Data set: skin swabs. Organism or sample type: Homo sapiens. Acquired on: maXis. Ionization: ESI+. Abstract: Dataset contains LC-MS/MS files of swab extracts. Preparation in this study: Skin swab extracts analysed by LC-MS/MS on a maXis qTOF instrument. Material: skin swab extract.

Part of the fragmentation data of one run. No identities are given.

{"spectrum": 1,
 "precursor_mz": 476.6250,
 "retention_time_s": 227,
 "mz_values": [177.112, 133.086, 103.041, 89.061, 455.247, 221.139, 327.090, 161.051, 130.088, 305.156],
 "intensity_values": [100, 74, 56, 46, 37, 31, 31, 30, 28, 25]}

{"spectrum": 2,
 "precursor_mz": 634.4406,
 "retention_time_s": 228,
 "mz_values": [634.437, 617.415, 133.085, 632.416, 629.026, 320.135, 618.407, 147.097, 524.266, 435.006],
 "intensity_values": [100, 30, 24, 22, 20, 18, 18, 15, 15, 14]}

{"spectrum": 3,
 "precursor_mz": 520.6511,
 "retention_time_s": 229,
 "mz_values": [133.085, 177.112, 89.060, 221.139, 199.124, 155.098, 243.151, 87.046, 265.164, 124.081],
 "intensity_values": [100, 71, 63, 37, 32, 22, 15, 14, 13, 12]}

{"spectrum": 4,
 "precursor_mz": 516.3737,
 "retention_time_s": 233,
 "mz_values": [516.375, 499.338, 233.105, 148.102, 500.347, 124.080, 117.051, 496.273, 162.119, 158.975],
 "intensity_values": [100, 42, 25, 23, 23, 21, 21, 20, 19, 18]}

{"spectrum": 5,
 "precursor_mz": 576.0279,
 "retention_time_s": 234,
 "mz_values": [133.086, 177.111, 89.058, 265.167, 221.140, 199.126, 175.095, 190.117, 254.139, 117.092],
 "intensity_values": [100, 56, 25, 22, 20, 20, 14, 13, 11, 10]}

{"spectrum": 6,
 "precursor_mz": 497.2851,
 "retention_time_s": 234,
 "mz_values": [193.049, 237.075, 89.060, 488.771, 489.260, 147.101, 177.111, 194.051, 189.041, 265.159],
 "intensity_values": [100, 49, 28, 16, 12, 12, 10, 9, 6, 6]}

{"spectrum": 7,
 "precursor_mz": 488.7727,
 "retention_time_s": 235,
 "mz_values": [193.048, 237.077, 89.061, 177.113, 133.086, 487.212, 194.049, 262.110, 270.117, 479.766],
 "intensity_values": [100, 32, 28, 25, 22, 18, 17, 11, 11, 10]}

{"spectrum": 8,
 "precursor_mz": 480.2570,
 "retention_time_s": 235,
 "mz_values": [193.047, 237.077, 133.084, 199.128, 149.023, 194.054, 177.113, 219.116, 221.133, 175.086],
 "intensity_values": [100, 66, 40, 23, 18, 17, 16, 16, 13, 12]}

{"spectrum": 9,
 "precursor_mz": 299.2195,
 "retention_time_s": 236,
 "mz_values": [299.218, 139.073, 153.110, 239.239, 225.149, 137.132, 153.074, 192.863, 196.062, 219.134],
 "intensity_values": [100, 47, 24, 21, 19, 18, 13, 13, 10, 10]}

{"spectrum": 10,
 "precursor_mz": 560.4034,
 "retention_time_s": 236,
 "mz_values": [560.400, 191.129, 117.088, 353.188, 544.371, 205.152, 129.095, 550.327, 233.072, 557.433],
 "intensity_values": [100, 27, 23, 21, 19, 16, 16, 15, 14, 13]}

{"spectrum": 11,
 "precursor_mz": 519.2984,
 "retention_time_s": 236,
 "mz_values": [193.049, 237.073, 510.785, 219.124, 133.085, 89.065, 372.172, 228.124, 194.055, 149.019],
 "intensity_values": [100, 39, 20, 17, 16, 13, 13, 13, 12, 10]}

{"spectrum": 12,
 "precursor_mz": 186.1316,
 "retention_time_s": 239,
 "mz_values": [163.115, 186.129, 127.094, 163.943, 145.104, 145.930, 161.975, 146.106, 151.939, 163.137],
 "intensity_values": [100, 65, 51, 25, 21, 21, 16, 14, 12, 11]}

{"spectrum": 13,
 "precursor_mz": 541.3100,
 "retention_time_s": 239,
 "mz_values": [193.049, 237.074, 133.085, 89.060, 177.114, 194.049, 231.116, 191.127, 147.102, 144.078],
 "intensity_values": [100, 59, 48, 31, 25, 21, 18, 18, 18, 18]}

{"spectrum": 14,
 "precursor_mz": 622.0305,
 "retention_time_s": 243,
 "mz_values": [622.028, 193.049, 237.075, 540.012, 133.081, 289.940, 618.407, 413.977, 393.972, 475.976],
 "intensity_values": [100, 31, 10, 6, 4, 4, 4, 4, 3, 3]}

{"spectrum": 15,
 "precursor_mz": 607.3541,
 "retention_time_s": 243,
 "mz_values": [193.049, 133.086, 607.350, 237.076, 598.825, 605.400, 414.219, 194.051, 149.023, 457.750],
 "intensity_values": [100, 64, 61, 46, 33, 28, 27, 23, 22, 21]}

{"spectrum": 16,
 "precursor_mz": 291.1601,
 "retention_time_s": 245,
 "mz_values": [245.154, 227.138, 123.044, 203.141, 160.993, 213.093, 171.111, 257.188, 246.157, 254.149],
 "intensity_values": [100, 30, 30, 24, 17, 15, 14, 14, 13, 13]}

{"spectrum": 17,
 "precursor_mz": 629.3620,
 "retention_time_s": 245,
 "mz_values": [193.049, 237.076, 133.083, 281.100, 460.234, 228.119, 235.056, 194.046, 350.207, 414.266],
 "intensity_values": [100, 35, 23, 21, 13, 12, 11, 11, 11, 11]}

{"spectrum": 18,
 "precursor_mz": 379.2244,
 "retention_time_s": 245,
 "mz_values": [379.226, 139.051, 345.164, 367.997, 231.135, 266.031, 324.673, 217.111, 229.914, 273.106],
 "intensity_values": [100, 75, 22, 20, 19, 18, 18, 14, 14, 14]}

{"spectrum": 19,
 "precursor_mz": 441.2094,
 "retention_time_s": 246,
 "mz_values": [441.207, 425.297, 193.047, 328.147, 336.113, 292.216, 101.063, 131.070, 175.096, 187.091],
 "intensity_values": [100, 12, 12, 11, 8, 7, 7, 7, 7, 7]}

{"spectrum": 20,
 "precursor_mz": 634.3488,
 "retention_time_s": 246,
 "mz_values": [193.049, 281.105, 624.095, 220.106, 237.072, 282.112, 177.109, 164.919, 232.126, 189.056],
 "intensity_values": [100, 99, 88, 84, 84, 84, 81, 78, 76, 71]}

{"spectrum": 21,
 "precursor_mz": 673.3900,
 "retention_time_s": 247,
 "mz_values": [193.049, 673.396, 237.075, 325.126, 177.117, 281.112, 659.057, 129.076, 194.048, 133.084],
 "intensity_values": [100, 41, 36, 22, 18, 18, 18, 18, 18, 17]}

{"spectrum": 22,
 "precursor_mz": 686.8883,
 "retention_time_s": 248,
 "mz_values": [193.049, 237.073, 133.084, 686.886, 149.023, 684.414, 221.139, 325.127, 193.082, 131.071],
 "intensity_values": [100, 43, 31, 30, 26, 22, 20, 17, 15, 15]}

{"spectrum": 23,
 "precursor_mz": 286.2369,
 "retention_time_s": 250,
 "mz_values": [183.171, 286.240, 140.051, 137.128, 162.114, 150.160, 243.160, 159.014, 222.990, 101.024],
 "intensity_values": [100, 55, 19, 18, 18, 15, 15, 15, 13, 12]}

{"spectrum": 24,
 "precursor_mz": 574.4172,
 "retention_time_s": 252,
 "mz_values": [574.412, 89.061, 101.064, 557.385, 284.139, 298.163, 512.159, 536.184, 512.290, 307.208],
 "intensity_values": [100, 28, 24, 21, 20, 17, 15, 15, 14, 14]}

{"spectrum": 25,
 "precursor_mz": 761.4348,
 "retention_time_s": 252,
 "mz_values": [281.099, 193.049, 761.444, 749.846, 133.088, 237.078, 348.174, 332.193, 569.390, 89.060],
 "intensity_values": [100, 93, 71, 69, 48, 48, 45, 42, 39, 37]}

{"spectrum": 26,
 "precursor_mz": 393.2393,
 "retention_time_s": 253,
 "mz_values": [139.053, 129.048, 180.103, 147.117, 241.097, 377.190, 357.167, 140.053, 269.195, 153.040],
 "intensity_values": [100, 74, 66, 59, 59, 56, 54, 53, 53, 52]}

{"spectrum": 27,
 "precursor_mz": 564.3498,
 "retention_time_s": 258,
 "mz_values": [228.119, 177.112, 229.120, 133.084, 414.220, 193.053, 359.214, 147.101, 103.087, 134.090],
 "intensity_values": [100, 21, 19, 18, 14, 14, 14, 12, 12, 12]}

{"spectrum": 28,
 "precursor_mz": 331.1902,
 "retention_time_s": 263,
 "mz_values": [331.186, 205.118, 203.102, 272.173, 210.134, 269.189, 187.092, 287.210, 292.066, 149.057],
 "intensity_values": [100, 25, 14, 12, 11, 9, 9, 9, 8, 8]}

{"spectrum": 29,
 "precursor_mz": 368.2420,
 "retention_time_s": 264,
 "mz_values": [323.075, 333.209, 305.084, 352.222, 305.071, 304.194, 259.120, 135.087, 130.055, 342.057],
 "intensity_values": [100, 86, 81, 81, 80, 70, 69, 66, 64, 63]}

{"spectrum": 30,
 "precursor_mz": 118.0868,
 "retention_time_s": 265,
 "mz_values": [118.087],
 "intensity_values": [100]}

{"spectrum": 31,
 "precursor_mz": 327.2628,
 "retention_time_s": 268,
 "mz_values": [327.263, 280.173, 292.196, 304.288, 275.155, 249.129, 267.122, 294.202, 292.995, 233.186],
 "intensity_values": [100, 14, 12, 11, 10, 10, 10, 9, 9, 9]}

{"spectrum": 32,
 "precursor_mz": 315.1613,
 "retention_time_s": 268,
 "mz_values": [187.074, 269.183, 271.210, 188.075, 251.180, 225.130, 304.147, 243.136, 193.126, 199.070],
 "intensity_values": [100, 32, 32, 31, 31, 27, 25, 23, 22, 22]}

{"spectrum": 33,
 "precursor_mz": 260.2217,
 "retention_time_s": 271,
 "mz_values": [260.218, 106.087, 187.060, 143.089, 159.112, 197.067, 199.177, 197.169, 200.167, 105.066],
 "intensity_values": [100, 58, 49, 26, 26, 19, 18, 17, 16, 15]}

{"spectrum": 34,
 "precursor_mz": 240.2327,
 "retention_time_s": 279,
 "mz_values": [240.232, 207.086, 164.996, 153.097, 144.089, 165.091, 221.150, 193.163],
 "intensity_values": [100, 17, 16, 13, 12, 11, 11, 8]}

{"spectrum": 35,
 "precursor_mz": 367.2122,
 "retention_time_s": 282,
 "mz_values": [167.105, 331.199, 264.111, 133.096, 170.123, 163.078, 321.213, 107.088, 349.198, 121.104],
 "intensity_values": [100, 28, 25, 24, 22, 21, 21, 20, 20, 20]}

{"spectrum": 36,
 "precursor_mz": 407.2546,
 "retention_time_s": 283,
 "mz_values": [407.254, 310.350, 139.050, 314.712, 362.282, 239.218, 311.360, 313.063, 241.170, 137.062],
 "intensity_values": [100, 36, 22, 6, 6, 6, 6, 5, 5, 4]}

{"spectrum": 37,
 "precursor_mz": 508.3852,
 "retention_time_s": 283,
 "mz_values": [508.383, 294.191, 193.045, 270.243, 146.082, 340.194, 118.088, 464.361, 109.104, 336.119],
 "intensity_values": [100, 12, 5, 3, 3, 3, 3, 3, 3, 2]}

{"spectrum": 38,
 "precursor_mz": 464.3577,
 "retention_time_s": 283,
 "mz_values": [464.359, 177.114, 228.118, 117.053, 315.195, 250.158, 128.067, 249.167, 281.187, 133.093],
 "intensity_values": [100, 26, 24, 20, 20, 19, 19, 18, 16, 16]}

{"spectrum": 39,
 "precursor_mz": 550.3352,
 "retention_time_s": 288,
 "mz_values": [228.120, 345.201, 229.124, 346.196, 237.070, 110.036, 133.085, 351.198, 385.112, 230.128],
 "intensity_values": [100, 18, 11, 6, 4, 4, 4, 3, 2, 2]}

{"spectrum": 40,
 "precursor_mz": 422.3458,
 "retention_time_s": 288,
 "mz_values": [422.347, 420.330, 420.366, 331.306, 311.232, 360.213, 139.053, 219.208, 176.135, 330.294],
 "intensity_values": [100, 45, 39, 24, 20, 19, 18, 17, 17, 17]}

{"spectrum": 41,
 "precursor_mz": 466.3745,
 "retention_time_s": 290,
 "mz_values": [466.372, 464.392, 374.321, 286.275, 405.300, 101.060, 220.154, 463.811, 275.088, 373.170],
 "intensity_values": [100, 20, 10, 6, 5, 4, 4, 4, 3, 3]}

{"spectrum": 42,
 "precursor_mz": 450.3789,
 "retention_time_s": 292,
 "mz_values": [450.378, 300.288, 256.263, 388.339, 301.292, 432.361, 389.339, 270.243, 396.139, 433.365],
 "intensity_values": [100, 22, 18, 9, 5, 5, 3, 3, 2, 2]}

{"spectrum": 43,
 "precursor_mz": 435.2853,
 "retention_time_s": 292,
 "mz_values": [435.285, 139.051, 228.118, 417.279, 374.336, 229.116, 195.124, 140.052, 319.226, 181.149],
 "intensity_values": [100, 29, 28, 6, 3, 3, 3, 2, 2, 2]}

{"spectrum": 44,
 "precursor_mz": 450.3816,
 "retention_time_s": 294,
 "mz_values": [110.034, 133.119, 421.140, 430.744, 333.694, 155.009, 228.119, 267.182, 85.065, 414.264],
 "intensity_values": [100, 93, 92, 74, 73, 72, 70, 68, 67, 66]}

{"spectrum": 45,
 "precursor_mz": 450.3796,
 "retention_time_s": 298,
 "mz_values": [450.378, 212.237, 213.238, 254.247, 407.333, 296.686, 254.207, 133.071, 79.013, 89.061],
 "intensity_values": [100, 42, 4, 2, 2, 1, 1, 1, 1, 1]}

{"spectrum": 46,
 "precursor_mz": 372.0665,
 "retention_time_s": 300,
 "mz_values": [167.103, 335.216, 353.232, 289.216, 308.231, 309.229, 307.231, 174.990, 328.982, 193.164],
 "intensity_values": [100, 98, 83, 78, 72, 67, 66, 54, 54, 53]}

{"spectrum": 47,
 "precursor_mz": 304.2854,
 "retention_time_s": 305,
 "mz_values": [304.285, 256.259, 257.265, 131.082, 269.212, 149.129, 251.194, 302.185, 252.029, 208.967],
 "intensity_values": [100, 24, 6, 6, 6, 5, 5, 5, 4, 4]}

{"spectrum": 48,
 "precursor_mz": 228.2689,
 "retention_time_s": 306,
 "mz_values": [228.268, 156.088, 186.959, 153.122, 169.091, 187.088, 97.969, 201.000],
 "intensity_values": [100, 4, 4, 3, 3, 3, 3, 2]}

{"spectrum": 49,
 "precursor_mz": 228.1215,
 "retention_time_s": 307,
 "mz_values": [228.119, 163.076, 163.995, 176.147, 210.155],
 "intensity_values": [100, 7, 6, 6, 3]}

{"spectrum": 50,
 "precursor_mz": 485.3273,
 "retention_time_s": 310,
 "mz_values": [485.324, 483.296, 245.164, 87.076, 246.192, 250.154, 89.049, 103.075, 273.185, 247.003],
 "intensity_values": [100, 23, 18, 16, 16, 13, 12, 12, 11, 11]}

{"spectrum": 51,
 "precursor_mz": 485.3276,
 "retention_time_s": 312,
 "mz_values": [485.329, 228.117, 219.143, 173.135, 181.131, 250.187, 358.215, 412.132, 89.060, 117.091],
 "intensity_values": [100, 57, 34, 30, 29, 29, 28, 28, 28, 26]}

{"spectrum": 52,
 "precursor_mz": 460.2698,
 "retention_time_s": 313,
 "mz_values": [460.270, 119.086, 415.210, 416.219, 120.089, 281.140, 135.079, 268.260, 417.218, 192.155],
 "intensity_values": [100, 94, 92, 22, 20, 19, 13, 9, 8, 7]}

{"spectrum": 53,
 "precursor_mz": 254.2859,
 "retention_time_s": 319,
 "mz_values": [254.284, 111.117, 185.133, 181.024, 163.147, 210.135, 245.214, 235.167, 153.090],
 "intensity_values": [100, 9, 8, 8, 7, 6, 5, 4, 4]}

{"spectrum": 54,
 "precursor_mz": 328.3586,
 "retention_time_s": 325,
 "mz_values": [328.356, 326.339, 268.265, 267.176, 293.167, 326.222, 269.259, 311.163, 264.238, 193.085],
 "intensity_values": [100, 39, 6, 2, 2, 2, 2, 2, 2, 2]}

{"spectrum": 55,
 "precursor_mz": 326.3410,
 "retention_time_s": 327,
 "mz_values": [326.340, 226.216, 112.094, 137.140, 308.228, 324.185, 107.094, 109.104, 324.326, 324.266],
 "intensity_values": [100, 7, 4, 3, 3, 3, 3, 3, 2, 2]}

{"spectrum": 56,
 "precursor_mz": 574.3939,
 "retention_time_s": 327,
 "mz_values": [574.386, 87.045, 337.100, 133.086, 228.127, 571.898, 300.281, 528.373, 560.096, 494.420],
 "intensity_values": [100, 23, 23, 19, 17, 13, 12, 12, 11, 11]}

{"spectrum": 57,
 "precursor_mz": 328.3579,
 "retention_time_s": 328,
 "mz_values": [328.356, 226.218, 326.342, 145.093, 299.274, 227.213, 156.984, 106.090, 242.158, 322.003],
 "intensity_values": [100, 16, 15, 2, 2, 2, 2, 2, 1, 1]}

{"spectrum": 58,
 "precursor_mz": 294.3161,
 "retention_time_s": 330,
 "mz_values": [294.315, 235.163, 239.098, 275.204, 229.183, 137.093, 173.137, 167.115, 277.211, 247.195],
 "intensity_values": [100, 6, 6, 6, 5, 5, 5, 5, 3, 2]}

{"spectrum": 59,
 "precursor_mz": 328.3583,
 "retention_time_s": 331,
 "mz_values": [328.356, 326.342, 226.216, 143.997, 309.226, 189.004, 268.199, 215.179, 270.884, 310.341],
 "intensity_values": [100, 36, 5, 2, 2, 2, 2, 2, 2, 2]}

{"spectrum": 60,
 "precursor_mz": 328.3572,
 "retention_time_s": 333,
 "mz_values": [328.358, 326.339, 95.087, 152.064, 231.233, 178.061, 305.685, 125.052, 271.131, 244.879],
 "intensity_values": [100, 35, 4, 4, 4, 4, 3, 3, 3, 3]}

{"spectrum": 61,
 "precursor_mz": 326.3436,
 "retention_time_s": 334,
 "mz_values": [326.342, 228.230, 287.205, 309.319, 140.065, 254.141, 99.080, 127.074, 198.131, 237.129],
 "intensity_values": [100, 3, 2, 2, 2, 2, 2, 2, 2, 1]}

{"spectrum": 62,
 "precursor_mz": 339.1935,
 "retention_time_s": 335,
 "mz_values": [339.198, 321.181, 337.186, 215.177, 91.056, 303.231, 248.172, 303.257, 147.120, 319.277],
 "intensity_values": [100, 73, 25, 21, 21, 21, 17, 17, 16, 16]}

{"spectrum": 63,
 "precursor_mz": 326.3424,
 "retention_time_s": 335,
 "mz_values": [326.341, 324.323, 254.157, 267.259, 193.115, 211.107, 285.275, 199.934],
 "intensity_values": [100, 1, 1, 1, 1, 1, 1, 1]}

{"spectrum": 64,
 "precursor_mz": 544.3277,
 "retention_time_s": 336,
 "mz_values": [228.120, 177.116, 365.730, 527.866, 542.408, 542.454, 453.075, 191.101, 532.130, 420.220],
 "intensity_values": [100, 47, 41, 33, 31, 29, 28, 28, 28, 27]}

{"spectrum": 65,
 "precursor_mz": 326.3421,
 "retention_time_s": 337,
 "mz_values": [326.342, 285.271, 238.049, 172.098, 111.046, 285.225, 222.086, 248.259, 217.192, 211.013],
 "intensity_values": [100, 6, 5, 5, 4, 4, 4, 4, 3, 3]}

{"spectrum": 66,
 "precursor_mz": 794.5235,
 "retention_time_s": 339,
 "mz_values": [794.526, 304.296, 109.104, 95.087, 787.429, 162.116, 323.086, 790.994, 193.052, 607.333],
 "intensity_values": [100, 9, 5, 5, 4, 4, 3, 3, 3, 3]}

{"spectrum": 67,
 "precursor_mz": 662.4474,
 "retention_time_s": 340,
 "mz_values": [662.444, 133.084, 89.057, 660.490, 191.139, 237.075, 103.040, 147.101, 353.253, 481.281],
 "intensity_values": [100, 16, 7, 6, 6, 5, 5, 5, 5, 5]}

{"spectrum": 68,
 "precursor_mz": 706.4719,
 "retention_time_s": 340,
 "mz_values": [706.465, 304.295, 704.528, 133.084, 399.178, 175.018, 346.121, 314.277, 402.311, 305.293],
 "intensity_values": [100, 13, 11, 10, 9, 8, 8, 7, 7, 7]}

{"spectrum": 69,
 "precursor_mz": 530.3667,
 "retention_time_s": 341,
 "mz_values": [530.366, 228.120, 87.045, 212.234, 341.277, 133.086, 187.116, 528.429, 107.066, 514.246],
 "intensity_values": [100, 16, 9, 9, 9, 8, 8, 8, 8, 8]}

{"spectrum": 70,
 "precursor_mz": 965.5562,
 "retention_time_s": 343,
 "mz_values": [337.177, 338.180, 651.363, 652.374, 341.203, 339.182, 378.199, 304.297, 333.200, 653.372],
 "intensity_values": [100, 32, 21, 17, 9, 8, 6, 5, 5, 5]}

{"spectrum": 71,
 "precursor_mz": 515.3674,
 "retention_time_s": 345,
 "mz_values": [515.366, 472.357, 513.337, 460.310, 473.362, 133.086, 215.176, 188.124, 163.101, 220.137],
 "intensity_values": [100, 31, 13, 11, 10, 9, 9, 8, 8, 8]}

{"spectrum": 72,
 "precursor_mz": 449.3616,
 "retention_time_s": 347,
 "mz_values": [449.356, 406.348, 255.240, 432.328, 411.312, 212.235, 189.124, 344.230, 414.222, 103.073],
 "intensity_values": [100, 53, 39, 34, 27, 26, 20, 19, 19, 18]}

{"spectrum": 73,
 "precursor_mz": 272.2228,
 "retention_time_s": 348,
 "mz_values": [90.054, 256.204, 111.076, 149.131, 229.193, 270.335, 245.236, 270.314, 191.943, 165.017],
 "intensity_values": [100, 34, 31, 30, 26, 25, 23, 16, 8, 8]}

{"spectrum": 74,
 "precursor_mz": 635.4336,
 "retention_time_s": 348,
 "mz_values": [635.429, 317.207, 133.087, 319.224, 144.101, 339.191, 633.368, 560.411, 233.068, 313.167],
 "intensity_values": [100, 38, 25, 22, 21, 21, 18, 18, 17, 17]}

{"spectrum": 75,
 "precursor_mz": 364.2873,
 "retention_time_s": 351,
 "mz_values": [319.222, 320.224, 364.291, 277.255, 189.138, 303.191, 286.222, 329.154, 111.115, 182.950],
 "intensity_values": [100, 66, 22, 21, 19, 18, 15, 15, 14, 13]}

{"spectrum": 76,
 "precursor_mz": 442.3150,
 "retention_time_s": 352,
 "mz_values": [442.316, 363.311, 364.315, 133.087, 175.099, 366.753, 294.183, 360.272, 177.107, 196.124],
 "intensity_values": [100, 29, 6, 5, 4, 4, 4, 4, 4, 4]}

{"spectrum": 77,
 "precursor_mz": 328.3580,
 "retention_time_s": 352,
 "mz_values": [328.358, 326.326, 326.359, 215.025, 270.243, 326.302, 245.835, 251.043, 233.033, 258.840],
 "intensity_values": [100, 20, 13, 12, 11, 9, 8, 8, 7, 6]}

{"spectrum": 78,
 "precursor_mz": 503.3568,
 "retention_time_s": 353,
 "mz_values": [503.352, 501.322, 409.311, 413.309, 407.337, 455.313, 187.148, 419.294, 437.306, 149.133],
 "intensity_values": [100, 37, 13, 11, 10, 10, 10, 9, 8, 7]}

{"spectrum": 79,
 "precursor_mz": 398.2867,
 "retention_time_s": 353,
 "mz_values": [398.287, 379.315, 396.452, 151.094, 319.288, 341.206, 120.083, 216.184, 133.083, 396.265],
 "intensity_values": [100, 23, 16, 9, 8, 8, 6, 6, 6, 6]}

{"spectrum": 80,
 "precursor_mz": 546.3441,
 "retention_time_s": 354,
 "mz_values": [228.120, 341.204, 177.108, 468.392, 543.427, 229.125, 232.128, 540.839, 133.085, 487.310],
 "intensity_values": [100, 23, 19, 17, 16, 16, 9, 8, 7, 7]}

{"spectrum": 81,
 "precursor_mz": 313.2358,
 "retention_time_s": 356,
 "mz_values": [313.233, 296.286, 265.162, 284.174, 311.353, 88.075, 191.084, 266.162, 223.103, 273.224],
 "intensity_values": [100, 5, 4, 4, 3, 3, 3, 3, 3, 3]}

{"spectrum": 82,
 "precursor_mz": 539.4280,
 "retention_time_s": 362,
 "mz_values": [240.232, 522.398, 254.248, 523.399, 241.232, 255.249, 537.419, 536.415, 494.404, 242.232],
 "intensity_values": [100, 97, 59, 32, 18, 17, 15, 11, 8, 6]}

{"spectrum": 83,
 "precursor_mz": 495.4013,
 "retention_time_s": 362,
 "mz_values": [240.230, 478.373, 241.233, 254.248, 479.383, 255.248, 450.376, 480.379, 493.389, 256.254],
 "intensity_values": [100, 77, 18, 15, 13, 7, 6, 3, 3, 3]}

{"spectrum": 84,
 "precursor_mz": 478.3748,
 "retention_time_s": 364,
 "mz_values": [240.228, 478.374, 399.305, 458.324, 401.147, 127.112, 378.334, 376.731, 435.240, 406.364],
 "intensity_values": [100, 54, 53, 10, 9, 8, 7, 7, 7, 7]}

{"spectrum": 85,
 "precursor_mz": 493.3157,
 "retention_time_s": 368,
 "mz_values": [493.314, 446.794, 451.206, 133.085, 372.249, 491.400, 329.177, 103.084, 221.182, 235.160],
 "intensity_values": [100, 8, 8, 7, 5, 4, 4, 4, 4, 4]}

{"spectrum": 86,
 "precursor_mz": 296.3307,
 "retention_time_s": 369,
 "mz_values": [296.329, 277.215, 109.101, 244.131, 124.121, 172.079, 279.229, 79.052, 251.179, 119.086],
 "intensity_values": [100, 10, 8, 5, 3, 3, 3, 3, 3, 3]}

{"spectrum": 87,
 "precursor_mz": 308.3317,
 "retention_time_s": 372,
 "mz_values": [308.329, 291.226, 220.126, 147.049, 263.233, 268.295, 235.156, 260.227, 261.218, 212.105],
 "intensity_values": [100, 2, 2, 1, 1, 1, 1, 1, 1, 1]}

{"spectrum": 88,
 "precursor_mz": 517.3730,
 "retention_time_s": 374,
 "mz_values": [517.367, 227.202, 133.084, 438.376, 421.351, 103.078, 384.234, 175.094, 147.084, 466.812],
 "intensity_values": [100, 15, 8, 6, 6, 5, 3, 3, 3, 3]}

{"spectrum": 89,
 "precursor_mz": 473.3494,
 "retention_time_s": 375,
 "mz_values": [227.200, 377.322, 455.341, 195.127, 471.348, 89.062, 394.355, 121.068, 299.237, 470.303],
 "intensity_values": [100, 51, 31, 29, 27, 25, 19, 14, 14, 13]}

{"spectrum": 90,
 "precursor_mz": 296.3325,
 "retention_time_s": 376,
 "mz_values": [296.331, 277.210, 95.053, 141.127, 257.253, 95.085, 121.107, 255.174, 205.166, 153.153],
 "intensity_values": [100, 14, 11, 9, 9, 8, 7, 6, 5, 5]}

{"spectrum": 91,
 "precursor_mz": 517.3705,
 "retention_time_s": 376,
 "mz_values": [517.372, 220.090, 421.350, 515.344, 439.384, 239.148, 147.099, 438.375, 222.938, 238.161],
 "intensity_values": [100, 13, 8, 7, 7, 6, 6, 6, 5, 5]}

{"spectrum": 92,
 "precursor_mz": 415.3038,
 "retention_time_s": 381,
 "mz_values": [415.303, 413.251, 125.092, 228.123, 85.099, 271.142, 243.104, 375.253, 287.202, 193.159],
 "intensity_values": [100, 18, 2, 1, 1, 1, 1, 1, 1, 1]}

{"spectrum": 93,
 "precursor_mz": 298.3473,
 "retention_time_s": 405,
 "mz_values": [298.346, 163.151, 263.231, 139.113],
 "intensity_values": [100, 1, 1, 1]}

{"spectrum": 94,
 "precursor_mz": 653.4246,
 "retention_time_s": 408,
 "mz_values": [653.422, 185.195, 651.410, 101.059, 500.833, 127.147, 347.171, 636.648, 649.451, 352.247],
 "intensity_values": [100, 6, 5, 5, 4, 4, 4, 4, 4, 4]}

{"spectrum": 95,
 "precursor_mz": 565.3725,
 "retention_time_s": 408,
 "mz_values": [565.372, 562.872, 562.374, 563.369, 229.218, 563.852, 465.238, 161.117, 147.101, 133.085],
 "intensity_values": [100, 12, 10, 9, 8, 5, 4, 3, 3, 3]}

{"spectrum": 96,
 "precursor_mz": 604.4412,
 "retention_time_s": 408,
 "mz_values": [604.436, 587.416, 177.115, 305.253, 261.219, 282.689, 602.394, 103.067, 286.095, 298.788],
 "intensity_values": [100, 36, 25, 15, 14, 13, 13, 11, 11, 11]}

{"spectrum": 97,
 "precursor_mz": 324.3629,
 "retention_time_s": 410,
 "mz_values": [324.362, 125.096, 249.192, 305.242, 199.149, 265.255, 153.004],
 "intensity_values": [100, 3, 3, 2, 2, 2, 2]}

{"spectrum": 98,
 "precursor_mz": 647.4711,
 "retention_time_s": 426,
 "mz_values": [647.469, 644.427, 645.464, 402.241, 627.507, 285.197, 500.420, 451.228, 215.146, 626.845],
 "intensity_values": [100, 3, 3, 2, 2, 2, 2, 2, 2, 2]}

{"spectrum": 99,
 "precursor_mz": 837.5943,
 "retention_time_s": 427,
 "mz_values": [837.590, 835.554, 834.649, 159.144, 655.162, 290.261, 243.222, 525.337, 450.719, 330.799],
 "intensity_values": [100, 2, 2, 1, 1, 1, 1, 1, 1, 1]}

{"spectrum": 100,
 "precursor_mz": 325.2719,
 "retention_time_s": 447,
 "mz_values": [325.270, 310.889, 125.097, 181.123, 251.213, 268.260, 308.849, 303.267, 285.275, 228.880],
 "intensity_values": [100, 3, 3, 2, 2, 2, 2, 2, 1, 1]}
